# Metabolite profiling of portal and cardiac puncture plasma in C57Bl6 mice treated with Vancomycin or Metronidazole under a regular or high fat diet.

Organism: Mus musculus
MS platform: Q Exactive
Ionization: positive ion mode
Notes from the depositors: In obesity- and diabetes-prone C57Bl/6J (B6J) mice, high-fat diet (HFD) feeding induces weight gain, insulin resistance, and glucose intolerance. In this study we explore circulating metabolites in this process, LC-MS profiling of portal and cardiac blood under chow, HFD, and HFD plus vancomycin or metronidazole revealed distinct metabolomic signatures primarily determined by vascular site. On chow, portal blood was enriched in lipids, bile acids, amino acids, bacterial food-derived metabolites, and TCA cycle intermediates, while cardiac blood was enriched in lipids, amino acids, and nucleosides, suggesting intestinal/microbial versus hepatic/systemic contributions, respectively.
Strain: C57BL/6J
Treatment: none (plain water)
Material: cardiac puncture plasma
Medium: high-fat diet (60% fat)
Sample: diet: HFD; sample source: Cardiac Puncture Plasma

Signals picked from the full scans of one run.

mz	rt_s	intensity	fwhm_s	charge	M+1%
128.070	831	1.7e5	15	-	-
79.021	835	2.2e6	4	-	-
79.021	837	2.3e6	1	-	-
75.099	837	3.9e5	2	-	-
74.097	838	1.7e5	1	-	-
259.145	838	1.9e5	277	-	-
102.127	841	2.0e6	8	-	-
163.132	841	6.7e5	16	-	-
118.064	843	1.8e5	22	-	-
79.021	843	2.1e6	2	-	-
79.021	845	2.2e6	3	-	-
125.986	846	6.9e5	6	-	-
141.958	846	6.2e5	4	-	-
128.070	848	1.6e5	11	-	-
79.021	848	2.1e6	3	-	-
102.127	849	1.9e6	7	-	-
79.021	849	2.0e6	1	-	-
75.099	850	3.8e5	1	-	-
171.148	851	5.5e5	18	-	-
214.099	851	1.8e5	198	1	11
79.021	852	2.0e6	1	-	-
79.021	853	1.9e6	1	-	-
128.070	854	1.6e5	4	-	-
126.054	855	2.4e5	10	-	-
128.070	855	1.7e5	2	-	-
102.127	855	2.0e6	4	-	-
141.958	856	6.6e5	41	-	-
79.021	858	2.1e6	3	-	-
75.099	859	3.9e5	1	-	-
171.185	859	4.2e5	99	-	-
79.021	860	2.0e6	1	-	-
102.127	860	2.0e6	35	-	-
118.064	862	2.0e5	20	-	-
79.021	862	2.1e6	5	-	-
100.075	862	1.9e5	23	-	-
128.070	862	1.8e5	14	-	-
163.132	864	7.1e5	7	-	-
171.148	864	5.5e5	6	-	-
126.054	864	2.2e5	7	-	-
79.021	865	1.9e6	1	-	-
